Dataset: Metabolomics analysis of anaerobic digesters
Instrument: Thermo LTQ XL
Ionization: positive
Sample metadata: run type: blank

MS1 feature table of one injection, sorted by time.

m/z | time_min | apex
138.938 | 14.55 | 1.1e4
199.180 | 14.55 | 8.8e3
324.043 | 14.55 | 7.7e3
81.988 | 14.56 | 4.0e4
90.525 | 14.56 | 2.2e4
271.539 | 14.56 | 1.2e4
262.042 | 14.58 | 2.5e4
159.999 | 14.58 | 1.9e4
219.022 | 14.58 | 1.1e4
201.026 | 14.59 | 2.0e5
164.103 | 14.59 | 4.0e4
200.013 | 14.59 | 2.1e4
158.985 | 14.59 | 2.1e4
200.033 | 14.59 | 1.7e4
164.125 | 14.59 | 1.2e4
193.143 | 14.59 | 1.2e4
185.046 | 14.59 | 1.1e4
237.944 | 14.61 | 1.3e4
66.150 | 14.61 | 1.0e4
277.979 | 14.61 | 9.3e3
98.975 | 14.62 | 7.5e4
474.974 | 14.62 | 3.0e4
356.472 | 14.62 | 3.0e4
298.994 | 14.62 | 2.6e4
198.950 | 14.62 | 2.1e4
177.007 | 14.62 | 2.0e4
146.099 | 14.62 | 1.9e4
168.123 | 14.62 | 1.1e4
259.060 | 14.62 | 9.9e3
306.997 | 14.62 | 9.5e3
98.965 | 14.62 | 9.3e3
299.987 | 14.62 | 9.3e3
100.112 | 14.62 | 8.9e3
222.005 | 14.64 | 1.5e4
199.982 | 14.64 | 9.7e3
482.049 | 14.64 | 8.3e3
414.953 | 14.65 | 7.1e4
200.018 | 14.65 | 6.2e4
164.103 | 14.65 | 3.4e4
240.999 | 14.65 | 2.0e4
369.507 | 14.65 | 1.1e4
196.918 | 14.65 | 9.8e3
316.001 | 14.67 | 6.8e4
377.007 | 14.67 | 4.5e4
112.895 | 14.67 | 1.0e4
256.964 | 14.68 | 2.8e5
183.047 | 14.68 | 6.1e4
277.478 | 14.68 | 2.9e4
200.031 | 14.68 | 1.8e4
301.984 | 14.68 | 1.7e4
435.251 | 14.68 | 1.4e4
223.010 | 14.68 | 1.4e4
191.022 | 14.68 | 1.3e4
197.955 | 14.68 | 1.2e4
200.009 | 14.68 | 1.2e4
523.302 | 14.68 | 8.7e3
221.022 | 14.68 | 8.1e3
200.005 | 14.68 | 7.6e3
217.049 | 14.70 | 5.8e4
90.526 | 14.70 | 3.5e4
307.488 | 14.70 | 3.1e4
338.968 | 14.70 | 2.2e4
572.942 | 14.70 | 2.1e4
365.478 | 14.70 | 1.7e4
365.969 | 14.70 | 1.6e4
163.132 | 14.71 | 1.2e4
75.099 | 14.71 | 9.4e3
77.004 | 14.71 | 8.4e3
86.517 | 14.71 | 8.2e3
218.996 | 14.73 | 5.2e4
182.031 | 14.73 | 3.3e4
59.061 | 14.73 | 2.5e4
256.950 | 14.73 | 2.2e4
102.034 | 14.73 | 1.6e4
222.026 | 14.73 | 1.3e4
181.025 | 14.73 | 1.2e4
415.956 | 14.73 | 8.2e3
98.000 | 14.73 | 6.4e3
256.944 | 14.74 | 1.3e4
219.012 | 14.74 | 1.2e4
261.047 | 14.74 | 1.2e4
162.989 | 14.74 | 1.1e4
386.483 | 14.74 | 1.0e4
138.938 | 14.74 | 9.9e3
81.520 | 14.75 | 2.4e4
305.087 | 14.75 | 2.1e4
114.091 | 14.75 | 1.2e4
107.031 | 14.75 | 1.2e4
355.945 | 14.75 | 1.1e4
168.122 | 14.75 | 1.0e4
243.287 | 14.75 | 9.9e3
218.029 | 14.75 | 9.4e3
60.057 | 14.75 | 7.4e3
358.012 | 14.77 | 3.0e4
320.523 | 14.77 | 1.9e4
290.512 | 14.77 | 1.6e4
164.124 | 14.77 | 1.2e4
300.024 | 14.77 | 1.0e4
306.264 | 14.77 | 9.8e3
200.034 | 14.77 | 9.2e3
183.047 | 14.78 | 6.2e4
228.494 | 14.78 | 1.7e4
192.544 | 14.78 | 1.6e4
320.978 | 14.78 | 1.5e4
201.072 | 14.78 | 8.9e3
316.961 | 14.78 | 6.8e3
211.503 | 14.78 | 5.5e3
241.528 | 14.80 | 5.0e4
220.021 | 14.80 | 3.9e4
208.557 | 14.80 | 1.8e4
228.001 | 14.80 | 1.6e4
99.091 | 14.80 | 1.5e4
306.996 | 14.80 | 1.2e4
141.113 | 14.80 | 1.0e4
274.975 | 14.80 | 7.2e3
260.044 | 14.84 | 1.6e5
204.016 | 14.84 | 7.5e4
241.049 | 14.84 | 6.2e4
164.120 | 14.84 | 1.9e4
200.105 | 14.84 | 1.4e4
297.965 | 14.84 | 1.4e4
200.036 | 14.84 | 1.4e4
155.154 | 14.84 | 7.6e3
158.012 | 14.86 | 3.5e5
196.952 | 14.86 | 3.4e5
201.026 | 14.86 | 2.5e5
164.105 | 14.86 | 7.6e4
354.941 | 14.86 | 7.2e4
237.979 | 14.86 | 2.7e4
256.956 | 14.86 | 7.7e3
200.027 | 14.87 | 5.9e4
200.019 | 14.87 | 4.3e4
139.988 | 14.87 | 1.3e4
269.097 | 14.87 | 8.3e3
164.107 | 14.89 | 9.9e4
164.103 | 14.89 | 4.2e4
200.029 | 14.89 | 3.3e4
202.019 | 14.89 | 2.4e4
256.952 | 14.89 | 1.9e4
146.095 | 14.89 | 1.8e4
139.987 | 14.89 | 9.4e3
207.488 | 14.89 | 9.1e3
98.975 | 14.90 | 5.3e4
414.321 | 14.90 | 1.1e4
114.091 | 14.92 | 1.9e4
124.087 | 14.92 | 1.1e4
74.096 | 14.93 | 2.5e5
192.052 | 14.93 | 1.8e4
181.031 | 14.93 | 1.7e4
257.968 | 14.95 | 1.6e4
260.957 | 14.95 | 1.1e4
369.507 | 14.96 | 1.4e4
166.116 | 14.96 | 1.2e4
158.985 | 14.98 | 2.5e4
288.117 | 14.98 | 1.7e4
143.994 | 14.98 | 1.4e4
198.483 | 14.98 | 1.1e4
107.055 | 14.98 | 5.9e3
199.039 | 14.99 | 3.3e5
325.073 | 14.99 | 2.3e4
255.989 | 14.99 | 2.1e4
365.969 | 14.99 | 1.3e4
164.092 | 14.99 | 9.8e3
200.009 | 14.99 | 8.9e3
326.067 | 15.01 | 2.1e4
164.096 | 15.01 | 1.7e4
158.001 | 15.01 | 1.1e4
164.140 | 15.02 | 2.0e4
286.483 | 15.02 | 1.3e4
242.030 | 15.02 | 7.9e3
164.094 | 15.04 | 6.9e3
158.012 | 15.05 | 3.3e5
168.122 | 15.05 | 1.3e4
164.120 | 15.07 | 1.9e4
200.032 | 15.07 | 1.8e4
286.123 | 15.07 | 1.1e4
268.103 | 15.08 | 1.6e4
194.695 | 15.08 | 9.3e3
164.140 | 15.10 | 2.2e4
165.116 | 15.10 | 1.9e4
185.021 | 15.10 | 1.3e4
255.940 | 15.10 | 1.0e4
289.113 | 15.10 | 1.0e4
199.982 | 15.10 | 9.1e3
130.058 | 15.10 | 8.1e3
299.987 | 15.10 | 8.0e3
83.060 | 15.10 | 7.6e3
455.347 | 15.10 | 7.2e3
256.973 | 15.11 | 7.7e4
164.119 | 15.11 | 2.7e4
200.009 | 15.11 | 9.2e3
186.042 | 15.11 | 7.2e3
158.153 | 15.11 | 5.6e3
82.969 | 15.13 | 6.4e3
88.075 | 15.14 | 2.3e5
166.114 | 15.14 | 2.5e4
286.975 | 15.14 | 1.0e4
112.895 | 15.14 | 1.0e4
89.071 | 15.14 | 7.9e3
288.117 | 15.16 | 1.7e4
414.936 | 15.16 | 1.3e4
98.965 | 15.16 | 1.0e4
222.152 | 15.16 | 9.1e3
149.117 | 15.16 | 8.0e3
211.508 | 15.16 | 7.5e3
98.975 | 15.17 | 3.5e4
158.984 | 15.17 | 2.2e4
271.539 | 15.17 | 9.7e3
355.945 | 15.18 | 6.3e3
164.107 | 15.20 | 1.3e5
326.067 | 15.20 | 1.9e4
146.094 | 15.20 | 1.5e4
269.101 | 15.20 | 8.6e3
195.122 | 15.23 | 9.7e3
243.287 | 15.23 | 9.5e3
204.995 | 15.23 | 9.2e3
223.010 | 15.24 | 1.1e4
89.079 | 15.24 | 7.0e3
198.483 | 15.26 | 9.5e3
157.997 | 15.26 | 9.1e3
391.284 | 15.27 | 1.7e4
112.895 | 15.27 | 1.3e4
201.072 | 15.27 | 7.1e3
158.985 | 15.29 | 2.5e4
164.140 | 15.29 | 1.8e4
90.525 | 15.29 | 1.6e4
414.321 | 15.29 | 1.3e4
100.112 | 15.29 | 1.1e4
175.001 | 15.29 | 1.0e4
415.957 | 15.29 | 5.9e3
200.031 | 15.30 | 1.6e4
200.042 | 15.30 | 1.4e4
164.126 | 15.30 | 8.4e3
232.929 | 15.30 | 6.8e3
200.018 | 15.32 | 4.5e4
164.104 | 15.32 | 3.8e4
146.093 | 15.32 | 2.3e4
286.122 | 15.32 | 1.3e4
159.015 | 15.32 | 9.0e3
81.988 | 15.33 | 4.0e4
212.086 | 15.33 | 1.2e4
158.981 | 15.33 | 7.8e3
158.012 | 15.38 | 2.7e5
354.907 | 15.38 | 1.9e4
146.094 | 15.39 | 2.3e4
164.122 | 15.39 | 1.5e4
165.965 | 15.41 | 7.0e3
200.019 | 15.42 | 5.0e4
164.049 | 15.42 | 2.3e4
130.058 | 15.42 | 8.1e3
157.999 | 15.42 | 5.9e3
88.075 | 15.44 | 2.4e5
64.015 | 15.44 | 1.4e5
164.106 | 15.44 | 6.2e4
98.974 | 15.44 | 2.4e4
104.107 | 15.44 | 1.7e4
124.087 | 15.44 | 1.2e4
286.105 | 15.44 | 1.2e4
74.096 | 15.47 | 2.5e5
98.975 | 15.47 | 3.4e4
193.143 | 15.47 | 1.4e4
158.153 | 15.47 | 1.0e4
255.955 | 15.47 | 8.6e3
269.099 | 15.47 | 8.2e3
287.116 | 15.48 | 1.1e5
294.929 | 15.48 | 2.7e4
158.985 | 15.48 | 1.6e4
192.052 | 15.48 | 1.6e4
213.934 | 15.48 | 1.4e4
449.217 | 15.48 | 1.0e4
572.942 | 15.48 | 7.6e3
326.067 | 15.50 | 2.1e4
77.071 | 15.50 | 2.0e4
66.150 | 15.50 | 1.2e4
479.280 | 15.50 | 1.2e4
256.955 | 15.50 | 1.1e4
155.154 | 15.50 | 9.0e3
98.965 | 15.50 | 7.3e3
523.302 | 15.51 | 1.2e4
139.991 | 15.51 | 8.3e3
200.105 | 15.51 | 8.2e3
109.076 | 15.51 | 8.0e3
164.101 | 15.53 | 2.2e4
99.091 | 15.53 | 1.5e4
59.061 | 15.53 | 1.1e4
406.202 | 15.53 | 1.0e4
212.086 | 15.53 | 9.6e3
146.099 | 15.54 | 1.3e4
139.989 | 15.54 | 1.0e4
330.897 | 15.54 | 7.9e3
365.157 | 15.54 | 7.2e3
199.039 | 15.56 | 2.5e5
325.073 | 15.56 | 3.0e4
572.942 | 15.56 | 9.4e3
74.096 | 15.57 | 2.3e5
81.988 | 15.57 | 4.4e4
200.017 | 15.57 | 1.8e4
370.295 | 15.57 | 1.1e4
306.264 | 15.57 | 7.8e3
164.119 | 15.59 | 2.1e4
196.918 | 15.59 | 9.4e3
202.056 | 15.60 | 7.8e3
98.975 | 15.62 | 2.3e4
223.005 | 15.62 | 6.1e3
164.106 | 15.63 | 7.5e4
59.061 | 15.63 | 2.2e4
326.067 | 15.63 | 2.1e4
131.162 | 15.63 | 2.1e4
278.955 | 15.63 | 1.5e4
159.015 | 15.63 | 8.2e3
258.970 | 15.63 | 6.0e3
200.028 | 15.65 | 2.2e4
139.987 | 15.65 | 8.6e3
74.096 | 15.66 | 2.4e5
60.057 | 15.66 | 1.4e4
206.992 | 15.66 | 1.2e4
267.172 | 15.66 | 7.5e3
165.109 | 15.69 | 3.2e5
414.321 | 15.69 | 1.3e4
59.067 | 15.69 | 6.1e3
98.975 | 15.70 | 3.8e4
124.086 | 15.70 | 2.4e4
114.091 | 15.70 | 1.8e4
157.974 | 15.70 | 1.0e4
289.112 | 15.70 | 8.5e3
74.096 | 15.72 | 2.5e5
164.106 | 15.73 | 7.7e4
120.966 | 15.73 | 1.7e4
163.132 | 15.73 | 1.2e4
290.512 | 15.73 | 9.9e3
164.080 | 15.75 | 2.1e4
164.140 | 15.75 | 2.1e4
200.031 | 15.75 | 1.3e4
88.075 | 15.76 | 2.2e5
149.117 | 15.76 | 9.5e3
139.990 | 15.76 | 8.9e3
268.098 | 15.78 | 2.1e4
158.987 | 15.79 | 1.6e4
138.938 | 15.79 | 1.5e4
143.994 | 15.79 | 1.2e4
164.126 | 15.79 | 1.0e4
114.091 | 15.81 | 2.2e4
200.042 | 15.81 | 1.7e4
100.112 | 15.81 | 9.9e3
222.026 | 15.81 | 8.9e3
286.108 | 15.82 | 1.5e4
162.989 | 15.82 | 7.3e3
257.968 | 15.84 | 6.9e3
164.107 | 15.85 | 1.1e5
200.026 | 15.85 | 5.0e4
101.071 | 15.85 | 4.0e4
200.019 | 15.85 | 4.0e4
218.996 | 15.85 | 3.1e4
79.988 | 15.85 | 2.2e4
326.067 | 15.85 | 1.7e4
256.951 | 15.85 | 1.6e4
151.096 | 15.87 | 1.9e4
365.157 | 15.87 | 7.4e3
158.000 | 15.87 | 6.5e3
98.975 | 15.88 | 4.4e4
243.287 | 15.88 | 1.3e4
255.940 | 15.88 | 1.0e4
164.102 | 15.90 | 2.9e4
200.015 | 15.90 | 1.3e4
200.013 | 15.90 | 1.1e4
192.052 | 15.90 | 9.5e3
157.997 | 15.90 | 9.1e3
196.918 | 15.91 | 1.3e4
193.143 | 15.91 | 1.1e4
139.992 | 15.91 | 7.6e3
256.946 | 15.93 | 1.2e4
200.032 | 15.94 | 8.9e3
158.001 | 15.94 | 6.1e3
165.109 | 15.96 | 3.5e5
168.122 | 15.96 | 1.5e4
176.139 | 15.96 | 1.3e4
175.001 | 15.96 | 1.3e4
157.974 | 15.96 | 1.2e4
195.122 | 15.96 | 6.9e3
81.520 | 15.97 | 1.2e4
228.002 | 15.97 | 1.0e4
194.693 | 15.97 | 9.5e3
77.071 | 15.99 | 2.1e4
112.895 | 16.00 | 2.0e4
212.087 | 16.00 | 1.4e4
365.157 | 16.02 | 7.8e3
74.096 | 16.03 | 2.9e5
370.295 | 16.03 | 8.6e3
222.152 | 16.03 | 7.1e3
287.117 | 16.05 | 1.2e5
200.019 | 16.05 | 2.7e4
158.987 | 16.05 | 1.4e4
208.990 | 16.05 | 1.2e4
321.131 | 16.05 | 9.6e3
159.015 | 16.05 | 7.3e3
165.109 | 16.06 | 3.3e5
297.965 | 16.06 | 2.3e4
377.006 | 16.06 | 2.1e4
435.250 | 16.06 | 1.9e4
199.180 | 16.06 | 1.8e4
